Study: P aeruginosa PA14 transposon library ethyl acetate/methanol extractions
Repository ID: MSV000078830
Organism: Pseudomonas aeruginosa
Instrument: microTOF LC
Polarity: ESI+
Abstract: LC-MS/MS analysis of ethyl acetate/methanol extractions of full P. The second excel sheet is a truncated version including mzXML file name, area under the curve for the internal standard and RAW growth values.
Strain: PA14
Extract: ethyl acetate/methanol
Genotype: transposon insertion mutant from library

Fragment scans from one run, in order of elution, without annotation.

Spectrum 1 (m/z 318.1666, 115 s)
strong (>30%): 227.115 244.161 300.167
medium (5-30%): 70.065 84.082 120.079 125.070 130.080 147.112 153.097 181.098 199.115 255.110 301.166

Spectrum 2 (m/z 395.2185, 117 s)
strong (>30%): 110.072 155.092 249.093 266.120
medium (5-30%): 209.099 217.119 221.101 229.148 243.117 267.120 296.173 339.199 346.164 363.181

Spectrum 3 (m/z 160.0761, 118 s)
strong (>30%): 160.073
medium (5-30%): 95.046 105.040 116.049 117.059 118.063 119.046 130.069 132.077
weak (<5%): 115.060 133.089 158.056

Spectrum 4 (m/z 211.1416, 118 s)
strong (>30%): 138.127 154.070 168.067 183.090 196.059
medium (5-30%): 139.126 155.077 167.062 169.069 179.064 182.083 184.092 197.067 198.069

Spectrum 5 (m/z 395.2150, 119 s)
strong (>30%): 110.071 155.092 217.119 266.125
medium (5-30%): 86.096 136.076 185.116 191.078 209.093 233.106 249.096 269.117 276.171 335.180

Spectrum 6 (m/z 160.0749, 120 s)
strong (>30%): 160.074
medium (5-30%): 82.052 117.055 118.061 130.067 131.075

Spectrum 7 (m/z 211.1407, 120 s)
strong (>30%): 168.067 183.091
medium (5-30%): 86.096 98.063 110.070 138.129 151.079 153.049 154.071 169.066 193.075 196.064 197.065 209.060

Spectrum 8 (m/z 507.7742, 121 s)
strong (>30%): 217.115 266.122 314.167 363.173 474.204
medium (5-30%): 155.089 181.093 191.082 235.117 237.115 315.173 328.177 345.161 346.157

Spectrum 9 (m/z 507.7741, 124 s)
strong (>30%): 217.117 235.114 237.115 266.129 314.170 328.182 345.168 346.154 363.175 474.209
medium (5-30%): 110.072 191.082 218.121 296.162

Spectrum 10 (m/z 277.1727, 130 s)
strong (>30%): 147.077 169.132 183.148 211.143 244.130
medium (5-30%): 70.066 84.047 86.097 98.058 130.051 137.074 142.111 170.135 227.097

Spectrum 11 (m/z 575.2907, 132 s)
strong (>30%): 217.130 226.116 245.130 331.157 428.213
medium (5-30%): 120.081 198.126 229.151 234.111 244.133 323.170 332.165 342.180 429.214

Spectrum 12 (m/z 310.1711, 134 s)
strong (>30%): 70.067 120.081 147.111 217.132 244.166
medium (5-30%): 84.078 104.052 125.066 129.101 130.087 209.126 218.137 226.152 300.173
